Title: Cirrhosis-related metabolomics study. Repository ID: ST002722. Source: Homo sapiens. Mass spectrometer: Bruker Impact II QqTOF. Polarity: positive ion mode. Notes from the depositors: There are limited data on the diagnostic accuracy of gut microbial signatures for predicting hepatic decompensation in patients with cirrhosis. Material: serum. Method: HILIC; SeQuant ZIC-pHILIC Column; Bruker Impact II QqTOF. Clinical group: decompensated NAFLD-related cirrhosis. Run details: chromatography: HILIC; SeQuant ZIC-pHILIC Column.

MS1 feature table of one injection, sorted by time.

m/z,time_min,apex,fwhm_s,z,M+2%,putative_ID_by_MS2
865.599,1.99,5.8e3,20,2,-,
938.652,1.99,5.6e3,20,1,-,
640.444,1.99,5.4e3,17,1,55,
698.984,1.99,4.9e3,17,2,-,
837.080,1.99,4.8e3,14,2,-,
508.360,1.99,4.7e3,20,2,-,
581.911,1.99,4.5e3,17,-,-,
924.632,1.99,4.5e3,18,1,-,
996.694,1.99,4.1e3,17,-,-,
851.095,1.99,4.0e3,14,-,-,
872.605,1.99,4.0e3,17,2,-,
835.588,1.99,4.0e3,20,2,-,
567.394,1.99,3.9e3,18,-,-,
982.682,1.99,3.6e3,15,1,-,
879.613,1.99,3.5e3,23,2,-,
923.637,1.99,3.5e3,23,-,-,
895.118,1.99,3.4e3,14,2,-,
916.631,1.99,3.3e3,14,1,-,
864.609,1.99,3.3e3,26,-,-,
617.098,1.99,3.1e3,12,-,-,
857.597,1.99,3.0e3,20,2,-,
967.668,1.99,2.9e3,20,-,-,
568.400,1.99,2.9e3,20,-,-,
604.422,2.03,7.5e3,20,1,-,
750.516,2.03,7.0e3,18,1,31,
909.626,2.03,4.8e3,18,2,-,
545.379,2.03,4.4e3,18,-,-,
887.613,2.03,4.3e3,17,2,-,
589.409,2.03,4.3e3,20,-,-,
501.354,2.03,4.2e3,20,-,-,
611.423,2.03,4.1e3,23,-,-,
315.217,2.03,4.0e3,18,-,-,
902.616,2.03,3.8e3,15,2,-,
852.084,2.03,3.7e3,20,-,-,
801.554,2.03,3.6e3,23,1,-,
881.106,2.03,3.5e3,12,2,-,
765.021,2.03,3.4e3,15,-,-,
794.046,2.03,3.4e3,20,2,-,
655.453,2.03,3.3e3,23,-,-,
478.301,2.03,3.3e3,20,-,-,
896.614,2.03,3.3e3,23,-,-,
707.497,2.03,3.2e3,29,-,-,
953.655,2.03,3.1e3,15,1,-,
612.429,2.03,3.0e3,23,-,-,
656.455,2.03,2.8e3,23,-,-,
313.156,2.08,1.1e4,23,1,-,C18H21N2O3+
273.170,2.08,1.0e4,18,-,-,C14H25O5+
560.397,2.08,7.4e3,17,-,-,
648.450,2.08,6.5e3,20,1,-,
516.370,2.08,6.1e3,18,-,-,
692.478,2.08,6.0e3,20,1,-,
736.507,2.08,4.7e3,23,1,48,
287.186,2.08,4.4e3,15,-,-,
472.346,2.08,4.2e3,23,-,-,
464.286,2.08,3.6e3,18,-,-,
183.079,2.08,3.5e3,12,-,-,
384.295,2.08,3.0e3,12,-,-,
679.261,2.08,2.9e3,35,-,-,
538.373,2.08,2.9e3,21,-,-,
502.358,2.13,8.3e3,18,-,-,C23H52NO10+
546.385,2.13,7.2e3,18,-,-,
309.228,2.13,7.1e3,15,-,-,
458.332,2.13,6.8e3,21,-,-,
590.409,2.13,6.0e3,21,-,-,C27H60NO12+
259.155,2.13,5.7e3,18,-,-,
207.159,2.13,5.6e3,12,-,-,
414.306,2.13,5.2e3,21,-,-,
634.438,2.13,4.9e3,21,1,-,
722.494,2.13,4.6e3,21,1,57,
329.150,2.13,4.5e3,29,-,-,
664.262,2.13,4.5e3,44,-,-,
678.468,2.13,4.3e3,23,-,-,
780.534,2.13,3.9e3,23,1,58,
824.564,2.13,3.5e3,18,-,-,
485.194,2.13,3.1e3,18,-,-,
202.107,2.18,9.8e3,18,-,-,C9H16NO4+
444.317,2.18,9.3e3,18,1,-,
245.139,2.18,8.8e3,21,-,-,
488.344,2.18,7.3e3,18,-,-,
647.237,2.18,6.4e3,44,1,-,
532.370,2.18,5.6e3,21,-,-,
576.399,2.18,5.3e3,15,-,-,C26H58NO12+
227.128,2.18,4.7e3,24,-,-,
219.123,2.18,4.6e3,15,-,-,
213.112,2.18,3.9e3,15,-,-,
620.424,2.18,3.8e3,18,-,-,
199.097,2.18,3.6e3,18,-,-,
744.513,2.18,3.2e3,24,-,-,
370.280,2.18,3.1e3,15,-,-,
766.527,2.18,3.1e3,26,-,-,
599.286,2.23,3.2e4,35,1,9,
251.186,2.23,1.9e4,18,1,-,
228.196,2.23,1.8e4,24,-,-,C13H26NO2+
598.278,2.23,1.7e4,50,-,-,
597.271,2.23,1.4e4,44,-,-,
400.291,2.23,8.6e3,18,-,-,
231.123,2.23,7.4e3,18,-,-,
356.265,2.23,6.3e3,15,-,-,
217.108,2.23,5.8e3,18,-,-,
295.213,2.23,5.6e3,15,-,-,
664.450,2.23,4.1e3,21,-,-,
275.186,2.28,8.2e4,18,1,3,C14H27O5+
257.175,2.28,3.8e4,18,1,-,
585.271,2.28,1.7e4,126,1,11,
386.276,2.28,1.1e4,15,1,-,C17H40NO8+
430.302,2.28,8.6e3,18,-,-,
474.328,2.28,5.9e3,21,1,-,C21H48NO10+
292.212,2.28,5.2e3,15,-,-,
518.349,2.28,4.7e3,12,-,-,
325.223,2.28,4.6e3,18,-,-,
214.180,2.28,4.3e3,18,-,-,C12H24NO2+
562.380,2.28,3.4e3,18,-,-,C25H56NO12+
237.170,2.33,1.3e4,15,-,-,
281.197,2.33,1.0e4,15,1,-,
261.170,2.33,9.4e3,15,-,-,
342.249,2.33,8.9e3,18,1,-,C15H36NO7+
243.159,2.33,4.8e3,15,-,-,
171.102,2.33,4.3e3,21,-,-,
613.301,2.33,4.2e3,32,-,-,
595.256,2.33,4.0e3,44,1,-,
125.096,2.33,3.2e3,15,-,-,
200.165,2.33,3.0e3,18,-,-,C11H22NO2+
247.154,2.38,4.8e4,15,1,-,
229.144,2.38,4.8e4,15,1,-,C12H21O4+
416.286,2.38,5.5e3,15,-,-,C18H42NO9+
460.311,2.38,3.7e3,18,-,-,
173.118,2.38,3.5e3,18,-,-,
189.112,2.38,3.4e3,18,-,-,
193.144,2.43,1.3e4,15,-,-,
267.181,2.43,1.2e4,15,-,-,
328.233,2.43,7.6e3,18,1,-,C14H34NO7+
372.259,2.43,6.6e3,18,-,-,
311.207,2.43,4.6e3,15,-,-,C14H31O7+
264.181,2.43,3.8e3,15,-,-,
117.091,2.43,3.6e3,24,-,-,
284.207,2.43,3.6e3,15,-,-,C12H30NO6+
155.107,2.43,3.1e3,24,-,-,
223.154,2.47,1.3e4,18,1,-,C10H23O5+
215.128,2.47,9.8e3,21,-,-,
172.134,2.47,4.3e3,18,-,-,C9H18NO2+
972.431,2.47,3.9e3,27,1,31,
287.139,2.47,3.1e3,21,-,-,
177.113,2.52,1.4e4,12,-,-,
233.138,2.52,1.2e4,15,-,-,C11H21O5+
564.361,2.52,4.3e3,18,1,-,C24H50O13 [M+NH4]+
103.039,2.52,3.2e3,9,-,-,
502.322,2.52,3.0e3,18,-,-,
608.386,2.52,2.9e3,18,-,-,
652.415,2.52,2.8e3,18,-,-,
374.151,2.57,6.9e4,38,1,4,C20H25NO4P+
520.335,2.57,4.6e3,18,1,-,
314.217,2.57,4.0e3,18,1,-,
253.165,2.62,9.0e3,15,1,-,
201.113,2.62,8.2e3,33,-,-,
179.128,2.62,7.3e3,15,-,-,
432.281,2.62,7.0e3,18,-,-,
146.064,2.62,5.7e3,15,-,-,
476.308,2.62,5.6e3,18,1,-,
873.449,2.62,2.9e3,30,1,-,
195.088,2.67,1.8e4,18,1,-,
209.139,2.67,1.4e4,12,-,-,
388.255,2.67,7.6e3,18,1,-,
442.162,2.67,7.4e3,21,1,-,
471.177,2.67,7.2e3,24,1,-,
631.242,2.67,5.9e3,59,1,-,
216.197,2.67,3.6e3,12,-,-,
144.102,2.67,3.5e3,15,-,-,
517.331,2.72,1.8e4,76,1,11,
315.134,2.72,1.6e4,41,1,-,
283.175,2.72,1.5e4,15,1,-,
344.228,2.72,1.3e4,18,1,-,C14H30O8 [M+NH4]+
219.123,2.72,5.8e3,18,-,-,C10H19O5+
130.087,2.72,3.0e3,18,-,-,
300.202,2.77,2.0e4,15,1,6,C12H26O7 [M+NH4]+
388.167,2.77,1.6e4,29,1,6,
226.181,2.77,9.8e3,12,1,-,
244.192,2.77,8.9e3,12,1,-,C13H26NO3+
999.601,2.77,4.5e3,65,1,33,
187.097,2.82,1.2e5,12,1,-,C9H15O4+
239.149,2.82,6.1e4,15,1,-,
169.086,2.82,4.2e4,12,1,-,
204.124,2.82,2.2e4,24,1,-,C9H18NO4+
123.081,2.82,2.1e4,15,1,-,C8H11O+
151.076,2.82,2.0e4,12,1,-,C9H11O2+
256.176,2.82,1.3e4,15,-,-,C10H22O6 [M+NH4]+
428.281,2.82,7.0e3,32,1,-,C26H38NO4+
183.102,2.82,5.3e3,12,-,-,
141.092,2.82,4.4e3,27,-,-,
95.085,2.82,3.5e3,12,-,-,
273.170,2.87,2.4e4,15,1,-,C14H25O5+
291.180,2.87,1.0e4,15,-,-,C14H27O6+
255.160,2.87,6.2e3,15,-,-,
331.129,2.92,2.6e4,18,1,-,
165.113,2.92,5.8e3,15,-,-,
195.123,2.97,1.2e5,17,1,2,
500.305,2.97,7.6e3,73,-,-,
133.086,2.97,5.7e3,17,-,-,
212.150,2.97,4.7e3,17,-,-,
89.060,2.97,4.7e3,17,-,-,
301.118,3.02,4.3e3,32,1,-,
173.082,3.02,3.4e3,32,-,-,
259.155,3.02,3.2e3,18,-,-,
114.092,3.07,6.0e4,14,1,-,C6H12NO+
299.139,3.07,4.3e3,35,1,-,
334.148,3.07,3.4e3,52,1,-,
329.149,3.07,2.8e3,26,-,-,
227.128,3.21,6.9e3,17,1,-,
245.139,3.21,6.9e3,17,1,-,
465.333,3.21,3.0e3,38,1,-,C26H45N2O5+
185.129,3.41,7.1e4,15,1,-,
151.097,3.41,5.8e4,15,1,-,
126.092,3.41,7.2e3,18,-,-,C7H12NO+
89.060,3.41,6.6e3,18,-,-,
168.124,3.41,5.5e3,12,-,-,
125.108,3.45,3.3e3,18,-,-,
100.076,3.55,1.9e4,15,-,-,
333.144,3.55,1.4e4,49,-,-,
584.263,3.60,1.4e4,108,-,-,
583.255,3.60,1.2e4,113,-,-,
167.074,3.65,3.4e3,15,-,-,
533.326,3.70,5.6e3,41,1,14,Taurocholic acid; C26H45NO7S [M+NH4]+
717.314,3.70,3.6e3,67,-,-,
271.165,3.79,3.1e3,26,-,-,C13H23N2O4+
173.129,3.84,1.1e4,15,-,-,
111.056,3.84,5.3e3,35,-,-,
665.246,3.89,6.4e3,35,1,14,
181.072,3.94,5.8e3,15,-,-,
160.061,3.94,3.2e3,15,-,-,
118.087,4.04,8.4e3,15,-,-,
100.076,4.04,5.5e3,12,-,-,
823.466,4.04,4.9e3,29,1,-,
467.349,4.08,1.5e4,44,1,-,C26H47N2O5+
899.636,4.18,4.7e4,23,1,23,C52H87N2O10+
916.661,4.18,5.4e3,26,1,23,C52H90N3O10+
450.322,4.23,3.8e4,44,-,-,
750.435,4.23,1.3e4,23,1,17,
782.459,4.23,6.0e3,32,1,-,
719.329,4.23,4.6e3,35,1,15,
155.082,4.28,5.6e4,26,1,2,
128.071,4.28,3.0e4,23,1,-,
109.076,4.28,8.2e3,23,-,-,
748.455,4.28,5.3e3,14,1,-,
764.450,4.28,4.0e3,26,1,26,
491.168,4.33,5.1e3,20,1,-,
104.071,4.33,4.3e3,9,-,-,
734.437,4.33,3.0e3,20,1,-,
747.323,4.37,2.7e4,18,1,21,
775.318,4.37,2.0e4,15,1,12,
773.304,4.37,1.5e4,20,1,-,
743.294,4.37,7.5e3,20,1,-,
745.308,4.37,6.8e3,20,-,-,
746.315,4.37,6.7e3,26,-,-,
713.366,4.37,3.4e3,29,1,-,
153.066,4.43,1.0e5,18,1,-,
150.059,4.43,1.9e4,12,-,-,C5H12NO2S+
86.060,4.43,1.7e4,12,-,-,
136.040,4.43,1.3e4,12,1,-,
154.050,4.43,8.5e3,12,-,-,
520.341,4.43,5.0e3,34,1,-,
602.380,4.43,5.0e3,12,-,-,
522.356,4.43,3.2e3,29,-,-,
313.154,4.52,4.2e3,29,-,-,
496.341,4.52,3.6e3,31,1,-,C24H51NO7P+
533.327,4.57,5.6e3,23,1,-,Taurocholic acid; C26H45NO7S [M+NH4]+
123.056,4.62,1.7e4,17,1,-,C6H6N2O [M+H]+
735.324,4.62,3.7e3,31,1,18,
176.071,4.67,3.2e3,20,-,-,
649.250,4.67,3.1e3,52,1,-,
633.255,4.76,6.3e3,34,1,12,
203.092,4.76,3.2e3,22,-,-,
185.082,4.76,2.9e3,22,-,-,
597.286,4.86,5.2e3,28,-,-,
100.076,4.99,6.1e3,15,-,-,
601.266,4.99,4.6e3,31,1,16,
160.097,4.99,3.8e3,22,-,-,
547.306,5.04,1.8e4,22,1,12,
449.338,5.08,9.7e3,22,-,-,
414.301,5.11,1.1e4,37,1,7,
253.129,5.11,7.2e3,20,1,-,
539.112,5.11,4.7e3,34,1,41,
270.155,5.14,3.5e3,14,-,-,
979.592,5.19,8.6e3,23,1,28,
257.150,5.23,3.3e3,16,-,-,
750.433,5.28,2.7e4,20,1,14,
450.322,5.33,5.6e4,24,1,6,
467.349,5.33,2.1e4,24,1,8,
180.066,5.33,3.9e3,14,-,-,C9H10NO3+
105.034,5.33,3.8e3,14,-,-,
899.635,5.38,5.5e4,21,1,21,C52H87N2O10+
432.311,5.38,1.8e4,32,1,7,
916.659,5.38,6.5e3,21,1,29,C52H90N3O10+
243.134,5.43,1.8e4,15,1,-,C11H19N2O4+
748.454,5.43,8.5e3,18,1,-,
692.449,5.43,6.2e3,12,1,-,
734.437,5.43,5.5e3,18,1,-,
757.271,5.43,4.4e3,24,1,-,
245.149,5.43,3.4e3,12,-,-,
247.108,5.48,6.1e4,12,1,-,
696.423,5.48,2.8e4,12,1,-,
201.103,5.48,1.0e4,12,-,-,
229.097,5.48,7.4e3,12,-,-,
205.097,5.48,6.8e3,12,-,-,
764.448,5.48,6.1e3,24,1,15,
547.220,5.48,5.5e3,12,-,-,
315.134,5.48,5.5e3,21,-,-,
285.124,5.48,4.1e3,9,-,-,
188.071,5.48,4.0e3,15,-,-,
130.066,5.48,3.2e3,12,-,-,
159.092,5.48,3.1e3,12,-,-,
209.102,5.53,1.1e4,15,1,-,
595.396,5.53,4.5e3,9,-,-,
190.050,5.53,4.4e3,21,-,-,
146.082,5.58,8.9e4,12,1,-,
86.060,5.58,7.4e4,12,-,-,
761.303,5.58,6.6e4,21,1,14,
128.071,5.58,2.3e4,12,-,-,
747.323,5.58,9.5e3,15,1,21,
775.317,5.58,8.2e3,15,1,-,
713.366,5.58,5.1e3,21,1,-,
759.288,5.63,4.8e4,15,1,-,
265.118,5.63,3.4e4,9,-,-,Phenylacetylglutamine; C13H16N2O4 [M+H]+
130.050,5.63,1.4e4,12,-,-,
507.048,5.63,7.7e3,9,-,-,
524.074,5.63,6.8e3,12,-,-,
313.154,5.63,6.0e3,21,1,-,
759.789,5.63,5.9e3,15,-,-,
745.309,5.63,3.1e3,18,-,-,
509.045,5.63,3.0e3,15,-,-,
466.317,5.68,1.0e5,15,1,6,
483.344,5.68,7.6e4,15,1,6,C26H47N2O6+
948.652,5.68,5.2e4,9,1,20,C52H90N3O12+
915.628,5.68,9.6e3,12,1,16,
448.307,5.68,9.4e3,9,1,-,
932.636,5.68,6.5e3,15,-,-,
985.645,5.68,5.0e3,9,1,-,
961.646,5.68,4.3e3,12,1,25,
987.660,5.68,4.0e3,9,-,-,
933.652,5.68,3.3e3,12,-,-,
630.421,5.68,2.9e3,12,-,-,
430.295,5.73,4.4e3,15,1,-,
478.294,5.73,3.7e3,21,1,-,LPE 18:2; C23H44NO7P [M+H]+
568.345,5.73,3.3e3,24,1,-,
520.341,5.77,4.4e4,82,1,-,LPC 18:2; C26H50NO7P [M+H]+
496.341,5.77,3.8e4,88,1,7,LPC 16:0; C24H50NO7P [M+H]+
923.353,5.77,1.7e4,18,1,21,
777.298,5.77,7.1e3,59,1,-,
206.081,5.77,3.1e3,18,-,-,
550.184,5.82,2.1e4,12,1,7,
151.062,5.82,7.5e3,12,-,-,C6H7N4O+
494.325,5.82,6.9e3,82,1,-,
544.341,5.82,5.9e3,79,1,-,LPC 20:4; C28H50NO7P [M+H]+
585.271,5.82,4.8e3,47,1,15,
646.418,5.87,7.9e3,21,1,14,
495.162,5.87,5.4e3,24,1,8,
427.234,5.92,6.4e3,18,1,-,
201.047,5.92,5.8e3,21,1,27,
345.136,5.97,1.1e4,21,1,40,
629.402,5.97,8.0e3,29,-,-,
603.268,5.97,7.4e3,32,1,13,
128.071,5.97,6.2e3,18,-,-,
73.065,5.97,3.4e3,76,-,-,
220.119,6.02,1.5e4,18,1,-,pantothenic acid; C9H17NO5 [M+H]+
889.398,6.02,9.4e3,111,1,-,
632.402,6.02,7.5e3,18,1,-,
507.049,6.02,7.3e3,18,1,44,
504.267,6.02,3.5e3,20,1,-,
299.139,6.07,3.4e4,32,1,3,
414.203,6.07,7.7e3,17,1,-,
827.399,6.07,4.9e3,15,1,-,
615.376,6.07,3.7e3,17,1,-,
937.334,6.12,4.2e4,41,-,-,
132.066,6.17,1.1e4,17,1,-,C5H10NO3+
524.371,6.17,6.5e3,91,-,-,
469.173,6.17,3.8e3,35,2,-,
653.401,6.22,2.3e4,17,1,12,
114.055,6.22,7.0e3,17,-,-,
90.055,6.22,5.4e3,20,-,-,
204.087,6.22,4.1e3,17,-,-,
117.055,6.31,9.0e4,15,1,-,
522.356,6.31,2.4e4,88,1,-,LPC 18:1; C26H52NO7P [M+H]+
154.062,6.31,1.1e4,12,-,-,
69.033,6.31,1.1e4,15,-,-,
301.118,6.31,7.9e3,73,1,-,
134.082,6.31,7.6e3,15,1,-,C5H12NO3+
445.206,6.31,5.3e3,23,1,-,
793.339,6.31,4.2e3,20,1,20,
372.156,6.31,3.0e3,15,-,-,
151.062,6.36,2.5e4,12,-,-,
938.337,6.36,2.1e4,44,1,-,
99.044,6.36,7.3e3,15,1,-,
283.104,6.36,5.6e3,12,-,-,C11H15N4O5+
460.239,6.36,4.9e3,23,1,-,
217.118,6.36,3.1e3,20,-,-,C9H16N2O4 [M+H]+
120.066,6.41,4.0e3,41,-,-,
935.319,6.46,7.0e3,35,1,-,
163.061,6.46,5.5e3,15,-,-,
147.077,6.46,2.9e3,26,-,-,
590.235,6.51,8.6e3,20,1,14,
377.144,6.51,3.8e3,15,1,21,
341.211,6.51,3.5e3,20,-,-,
